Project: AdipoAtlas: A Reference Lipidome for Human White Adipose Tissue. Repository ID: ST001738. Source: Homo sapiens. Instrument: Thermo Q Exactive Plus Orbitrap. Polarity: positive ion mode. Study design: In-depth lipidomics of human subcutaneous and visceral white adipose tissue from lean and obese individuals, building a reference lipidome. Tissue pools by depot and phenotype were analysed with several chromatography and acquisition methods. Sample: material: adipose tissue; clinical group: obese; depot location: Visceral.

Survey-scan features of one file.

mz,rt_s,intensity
175.985,215,5.2e6
199.039,218,4.6e6
199.999,218,4.2e6
165.051,218,2.6e6
158.972,220,2.9e6
326.378,221,1.2e7
199.039,223,5.0e6
211.012,223,4.1e6
399.246,227,4.7e6
796.584,227,4.7e6
357.235,227,3.8e6
356.388,227,2.9e6
158.027,229,3.1e6
306.290,230,2.7e6
750.542,233,3.3e7
332.331,233,1.5e7
748.527,233,9.3e6
159.970,233,8.1e6
776.558,233,5.7e6
774.542,233,3.6e6
211.012,233,3.6e6
778.574,233,4.5e6
780.590,233,3.0e6
752.558,236,4.5e7
726.532,236,6.5e6
738.542,236,4.8e6
211.012,236,3.2e6
304.300,237,2.7e7
724.527,238,7.6e7
772.584,238,6.4e6
722.511,238,4.0e6
181.028,239,3.5e6
199.999,239,2.9e6
766.537,241,7.1e6
366.217,241,5.0e6
768.553,242,2.5e7
181.028,242,3.8e6
754.574,242,2.7e6
726.543,242,1.6e7
159.970,243,7.9e6
